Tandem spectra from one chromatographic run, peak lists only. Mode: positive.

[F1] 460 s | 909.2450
(223.0638, 2);(297.0804, 2);(299.0613, 5);(300.0623, 3);(355.0704, 13);(356.0692, 9);(359.0278, 5);(360.0300, 3);(371.1011, 18);(372.1014, 12);(373.0804, 3);(374.0793, 2);(415.1254, 2);(429.0889, 6);(430.0905, 6);(445.1187, 10);(446.1197, 10);(504.1111, 1);(520.1324, 2);(784.5818, 3);(849.5252, 5);(909.2380, 100)

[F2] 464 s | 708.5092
(439.2025, 2);(478.3874, 9);(495.2649, 12);(551.3268, 17);(607.3901, 22);(663.4525, 51);(685.4339, 100);(708.5095, 73)

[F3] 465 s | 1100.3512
(495.2673, 1);(551.3295, 2);(579.5355, 2);(580.5370, 15);(607.3912, 3);(663.4516, 6);(685.4361, 5);(708.5106, 7);(721.5058, 81);(1100.3365, 100)

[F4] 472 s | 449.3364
(59.0625, 63);(59.0853, 2);(149.0230, 100);(167.0323, 20);(191.0691, 6);(209.0800, 9);(279.1584, 13);(390.0502, 1);(391.2822, 36);(436.3402, 8);(449.3387, 15)

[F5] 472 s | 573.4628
(59.0629, 21);(59.0717, 4);(149.0229, 76);(167.0332, 16);(191.0755, 8);(207.0799, 3);(209.0794, 14);(279.1589, 23);(391.2852, 49);(391.3126, 3);(436.3384, 27);(449.3318, 33);(449.3619, 7);(537.3675, 16);(537.3963, 100);(537.4218, 2)

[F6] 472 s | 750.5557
(88.1127, 4);(391.2831, 4);(407.2557, 2);(436.3455, 1);(449.3387, 2);(495.2677, 5);(537.3952, 10);(551.3250, 6);(579.5342, 100);(607.3901, 6);(663.4525, 23);(680.4769, 3);(694.5364, 14);(750.5559, 26)

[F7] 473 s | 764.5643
(102.1268, 1);(184.0727, 23);(185.0760, 6);(186.0777, 3);(253.2475, 1);(391.2807, 2);(407.2537, 2);(436.3412, 1);(449.3363, 1);(495.2638, 3);(537.3947, 8);(551.3290, 5);(579.5330, 100);(607.3878, 6);(663.4507, 19);(680.4777, 2);(694.5386, 13);(750.5597, 35)

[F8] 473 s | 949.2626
(59.0625, 6);(223.0625, 2);(285.0083, 3);(297.0820, 2);(299.0606, 8);(355.0695, 28);(359.0288, 10);(371.0997, 29);(373.0830, 2);(415.0364, 2);(429.0879, 13);(445.1183, 19);(503.1132, 2);(519.1368, 2);(521.1156, 2);(579.5327, 17);(663.4515, 4);(694.5386, 3);(750.5555, 8);(764.6047, 35);(908.2363, 100);(949.2629, 38)

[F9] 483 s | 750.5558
(88.1127, 10);(149.0237, 3);(167.0352, 2);(191.0720, 1);(209.0832, 2);(279.1606, 1);(299.0661, 2);(300.0656, 1);(343.1537, 1);(369.2063, 1);(391.2847, 13);(436.3403, 11);(537.1656, 1);(537.3423, 2);(537.3951, 95);(607.5497, 1);(609.5721, 15);(750.5610, 100)

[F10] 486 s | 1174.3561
(355.0692, 1);(357.0680, 2);(371.1003, 1);(372.1012, 1);(373.0996, 2);(375.0956, 1);(431.0868, 2);(432.0887, 1);(433.0853, 1);(447.1211, 2);(448.1182, 1);(1116.2820, 2);(1117.2843, 5);(1151.3138, 37);(1152.3011, 100);(1174.3563, 75)

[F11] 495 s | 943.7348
(149.0588, 4);(163.1121, 1);(219.1769, 1);(261.1192, 5);(411.9323, 3);(413.2646, 100);(419.3547, 5);(475.4087, 7);(531.2742, 2);(531.4167, 1);(531.4635, 2);(531.4801, 2);(553.4581, 25);(943.7342, 32)

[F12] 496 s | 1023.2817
(59.0628, 6);(285.0094, 1);(297.0824, 1);(299.0624, 4);(355.0688, 13);(359.0289, 5);(371.1004, 15);(373.0808, 2);(429.0874, 8);(445.1191, 10);(503.1089, 2);(519.1367, 2);(982.2555, 100);(1023.2827, 75)

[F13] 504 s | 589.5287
(59.0629, 12);(221.1198, 1);(259.1743, 3);(473.3956, 1);(529.4613, 6);(553.4570, 100);(553.6324, 2);(576.3978, 3);(576.5337, 30);(589.5312, 9)

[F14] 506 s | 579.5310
(57.0692, 1);(123.1164, 1);(149.0221, 27);(150.0257, 33);(151.0277, 19);(167.0354, 5);(168.0356, 7);(169.0378, 5);(191.0707, 5);(192.0733, 6);(193.0712, 2);(209.0818, 6);(210.0843, 5);(211.0875, 3);(253.2524, 3);(280.1641, 3);(281.1613, 8);(332.9959, 2);(393.2066, 3);(393.2274, 1);(393.2937, 30);(579.5295, 100)

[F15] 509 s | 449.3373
(59.0628, 82);(149.0235, 69);(167.0331, 16);(171.0063, 3);(191.0684, 7);(209.0831, 13);(237.0610, 3);(261.1356, 2);(279.0972, 4);(279.1563, 13);(279.1755, 2);(301.1373, 5);(391.2838, 45);(411.9612, 1);(413.2649, 100);(436.3414, 17);(449.3356, 10)

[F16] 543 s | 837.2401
(239.0957, 3);(299.0621, 5);(355.0692, 15);(357.0693, 2);(358.0680, 1);(359.0278, 2);(373.0799, 2);(415.0352, 2);(429.0862, 3);(503.1064, 3);(577.1263, 2);(815.2123, 1);(832.2401, 100);(837.2361, 24)

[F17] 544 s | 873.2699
(59.0624, 12);(239.0915, 1);(299.0654, 1);(301.0610, 1);(355.0691, 5);(356.0712, 3);(357.0710, 3);(358.0680, 2);(359.0661, 1);(373.0805, 2);(375.0775, 1);(415.1233, 2);(429.0906, 1);(432.0916, 1);(503.1027, 2);(577.1331, 1);(829.5632, 1);(832.2392, 81);(837.2346, 64);(837.4684, 1);(873.2657, 100)

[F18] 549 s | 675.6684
(360.3511, 23);(640.6268, 100);(675.6617, 10)

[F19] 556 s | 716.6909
(59.0634, 57);(358.3375, 1);(361.3505, 1);(362.3610, 3);(363.3605, 2);(581.5362, 6);(638.6153, 7);(642.6331, 2);(643.6405, 2);(644.6399, 29);(673.6355, 1);(679.4917, 2);(679.6134, 100);(680.6183, 3);(696.5919, 45);(716.6899, 72)

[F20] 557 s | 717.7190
(59.0631, 54);(60.0656, 3);(60.0832, 5);(184.0733, 7);(362.3554, 1);(581.5378, 4);(581.5587, 1);(638.6127, 5);(640.6344, 3);(642.6281, 3);(643.6365, 1);(644.6390, 29);(679.6125, 100);(680.6324, 2);(696.5909, 45)

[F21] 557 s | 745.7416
(88.0772, 3);(88.1133, 53);(184.0736, 8);(360.3477, 2);(581.5320, 2);(581.5546, 3);(638.6152, 4);(640.6198, 6);(643.6327, 2);(644.6373, 21);(673.6603, 1);(679.6132, 57);(679.6868, 2);(680.6345, 1);(696.5375, 1);(696.5909, 34);(716.4138, 2);(716.6907, 89);(717.5923, 15);(717.6971, 100);(718.1901, 1);(745.7393, 36)

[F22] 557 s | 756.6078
(184.0748, 1);(337.2428, 3);(355.2512, 16);(373.2611, 7);(397.2984, 1);(415.3051, 2);(416.3088, 1);(581.5417, 2);(638.6127, 2);(640.6232, 3);(644.6361, 7);(679.6137, 28);(679.6553, 1);(696.5851, 54);(714.5925, 2);(716.6906, 44);(717.5887, 7);(717.6959, 48);(745.5498, 2);(745.5994, 3);(745.7416, 36);(756.6046, 100)

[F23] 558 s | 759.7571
(102.0905, 1);(102.1293, 4);(355.2533, 16);(360.3524, 1);(373.2626, 6);(397.2959, 5);(415.3094, 3);(416.3097, 2);(457.3515, 1);(581.5329, 1);(640.6273, 4);(644.6374, 5);(644.6749, 1);(679.6097, 15);(696.5847, 44);(714.5918, 1);(716.6899, 24);(717.5877, 3);(717.6983, 26);(745.7408, 17);(756.6035, 100);(759.7568, 5)

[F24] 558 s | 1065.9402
(149.0233, 11);(167.0341, 3);(261.1487, 1);(279.1583, 5);(355.2525, 2);(360.3523, 4);(391.2848, 100);(392.2870, 1);(397.2995, 2);(640.6279, 56);(658.6367, 2);(675.6647, 22);(679.6135, 4);(696.5865, 12);(716.6901, 6);(717.6979, 7);(745.7429, 5);(756.6062, 28);(759.5792, 1);(759.6157, 2);(759.7466, 3);(1065.9417, 13)

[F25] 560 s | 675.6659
(281.2843, 2);(360.3517, 62);(638.5813, 4);(639.9851, 1);(640.6260, 100);(641.6895, 11);(641.9120, 5);(641.9653, 2);(642.0675, 6);(642.1090, 6);(642.2783, 18);(642.4756, 13);(642.6665, 7);(642.8779, 5);(658.6392, 7);(675.6634, 17)

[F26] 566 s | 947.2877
(59.0628, 4);(239.0941, 2);(299.0611, 3);(355.0693, 8);(359.0281, 4);(373.0791, 1);(429.0880, 13);(503.1061, 1);(641.6297, 2);(889.2335, 1);(906.2551, 100);(947.2819, 45)

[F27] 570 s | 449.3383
(59.0621, 43);(149.0232, 60);(167.0331, 12);(191.0695, 9);(191.0828, 1);(192.0735, 2);(209.0776, 12);(219.0482, 1);(237.0590, 3);(279.0916, 4);(279.1595, 13);(301.1403, 11);(301.1525, 2);(391.2848, 36);(391.3179, 4);(411.9465, 1);(413.2656, 100);(413.2976, 4);(416.2718, 1);(436.3419, 13);(436.3755, 2);(449.3385, 7)

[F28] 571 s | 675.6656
(149.0228, 4);(191.0692, 2);(209.0802, 3);(279.1582, 5);(281.2718, 1);(301.1410, 2);(307.0958, 2);(360.3507, 17);(363.1694, 3);(391.2829, 8);(413.2651, 26);(413.2864, 2);(436.3422, 4);(449.3384, 2);(475.2928, 2);(478.3874, 24);(478.4196, 3);(492.4066, 9);(492.4579, 1);(640.6265, 100);(658.6420, 3);(675.6603, 10)

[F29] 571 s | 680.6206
(209.0805, 1);(279.1613, 1);(360.3525, 20);(363.1821, 1);(391.2857, 7);(413.2672, 17);(419.2313, 2);(436.3409, 2);(449.3394, 2);(478.3888, 17);(492.4008, 4);(638.5869, 1);(640.6283, 95);(663.4481, 7);(675.6660, 9);(678.4223, 1);(678.4800, 1);(680.6193, 100)

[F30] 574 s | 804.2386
(223.0627, 28);(225.0424, 12);(285.0094, 13);(297.0818, 22);(299.0609, 50);(355.0700, 88);(356.0710, 9);(359.0277, 26);(371.1009, 100);(372.1024, 10);(373.0798, 15);(413.2650, 70);(414.2689, 68);(429.0887, 36);(445.1197, 38);(499.6825, 34);(500.6866, 31);(501.6935, 16);(503.1061, 10);(611.8741, 27);(612.8882, 15);(744.4619, 7)

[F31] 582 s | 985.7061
(184.0724, 15);(301.0589, 1);(357.0700, 1);(391.2838, 3);(407.2515, 1);(413.2658, 6);(431.0887, 1);(436.3421, 1);(492.4015, 2);(577.6773, 1);(579.5345, 70);(677.5029, 1);(694.5367, 10);(762.6004, 73);(985.7091, 100)

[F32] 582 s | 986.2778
(184.0728, 5);(239.0958, 3);(299.0582, 4);(300.0598, 3);(301.0600, 4);(357.0668, 5);(358.0674, 3);(391.2867, 4);(413.2688, 5);(429.0927, 2);(430.0861, 2);(431.0877, 5);(432.0820, 4);(433.0864, 4);(492.4054, 3);(505.1019, 3);(506.1018, 3);(507.1109, 2);(579.5336, 80);(677.4716, 8);(694.5364, 14);(762.5997, 100)

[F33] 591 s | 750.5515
(88.1125, 4);(171.1368, 2);(183.1789, 2);(350.3441, 2);(439.3765, 28);(464.3155, 1);(464.3674, 4);(464.3890, 1);(464.4250, 1);(467.4086, 43);(467.4556, 3);(481.4279, 3);(495.4421, 24);(523.4707, 37);(551.5015, 11);(556.4955, 1);(579.5315, 10);(740.3787, 1);(740.6750, 100);(750.5566, 47)

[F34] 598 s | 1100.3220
(59.0625, 4);(1058.2947, 60);(1082.3275, 100);(1100.3168, 81)

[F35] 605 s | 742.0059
(576.8444, 1);(577.8500, 26);(659.9286, 11);(739.6348, 1);(742.0071, 100)

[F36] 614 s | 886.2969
(580.8277, 4);(581.8353, 53);(582.8376, 4);(612.8846, 2);(613.8914, 26);(614.8950, 2);(883.4524, 1);(886.2948, 100)

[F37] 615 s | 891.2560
(580.8284, 1);(581.8333, 13);(582.8376, 1);(602.8088, 1);(612.8839, 1);(613.8899, 7);(614.8914, 1);(886.2191, 1);(886.2935, 23);(888.3914, 1);(891.2513, 100)

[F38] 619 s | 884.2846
(578.8139, 2);(579.8210, 27);(580.8274, 24);(581.8334, 10);(582.8349, 1);(610.8739, 1);(611.8773, 15);(612.8831, 11);(613.8875, 4);(884.2809, 100)

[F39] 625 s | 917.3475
(611.8783, 7);(612.8834, 75);(613.8908, 47);(614.8940, 4);(914.4006, 1);(917.3412, 100)

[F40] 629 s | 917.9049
(611.8812, 7);(612.8827, 68);(613.8887, 100);(614.8962, 37);(615.5106, 5);(615.7005, 2);(615.8935, 5);(915.4048, 3)

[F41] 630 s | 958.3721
(59.0628, 6);(611.8784, 2);(612.8835, 14);(613.8890, 67);(614.8923, 10);(918.2769, 1);(918.3475, 7);(958.3702, 100)

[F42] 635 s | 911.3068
(605.8416, 1);(606.8479, 16);(607.8530, 20);(608.8599, 17);(609.8660, 14);(610.8721, 10);(611.8782, 8);(612.8859, 4);(613.8896, 1);(908.3863, 1);(911.3090, 100)

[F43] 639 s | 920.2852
(612.8838, 1);(613.8898, 11);(614.8937, 32);(615.8969, 38);(616.8999, 2);(632.8505, 1);(903.3488, 1);(917.3669, 1);(920.2953, 100)

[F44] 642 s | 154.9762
(54.9378, 7);(69.9621, 7);(71.9494, 2);(121.0294, 13);(130.1595, 100);(131.9616, 14);(149.0235, 35);(149.9723, 20)

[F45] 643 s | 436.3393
(149.0228, 90);(167.0336, 15);(189.0162, 2);(191.0714, 7);(209.0811, 8);(210.0839, 2);(261.1506, 3);(279.0975, 4);(279.1554, 10);(301.1375, 7);(301.1659, 2);(383.3310, 5);(391.2849, 33);(413.1010, 1);(413.2657, 100)

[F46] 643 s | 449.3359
(59.0628, 18);(59.0916, 1);(102.1263, 1);(149.0233, 73);(167.0320, 14);(189.0158, 3);(191.0695, 9);(209.0817, 13);(210.0839, 1);(261.1508, 1);(279.0966, 2);(279.1562, 13);(301.1454, 6);(308.0071, 2);(383.3284, 3);(391.2842, 41);(391.3086, 2);(411.9443, 1);(413.2637, 100);(436.3424, 8)

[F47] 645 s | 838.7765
(537.4859, 4);(551.5021, 77);(565.5175, 15);(579.5344, 40);(593.5516, 1);(761.5017, 2);(773.5421, 2);(809.5549, 2);(838.7834, 100)

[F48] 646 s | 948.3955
(537.4872, 1);(551.5023, 20);(565.5165, 4);(579.5341, 10);(593.5488, 1);(610.8676, 1);(611.8774, 11);(612.8831, 11);(613.8870, 4);(614.8915, 1);(642.9251, 2);(643.9340, 25);(644.9396, 21);(645.9466, 6);(646.9439, 1);(773.5418, 1);(779.5229, 1);(791.5488, 1);(809.5627, 1);(838.6242, 3);(838.7831, 30);(948.3942, 100)

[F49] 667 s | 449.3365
(58.8962, 1);(59.0627, 58);(130.1583, 100);(133.9845, 1)

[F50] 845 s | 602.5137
(88.1135, 26);(212.1178, 47);(441.3238, 4);(455.3357, 1);(483.3664, 8);(602.5136, 100)

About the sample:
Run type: pooled QC
Dataset: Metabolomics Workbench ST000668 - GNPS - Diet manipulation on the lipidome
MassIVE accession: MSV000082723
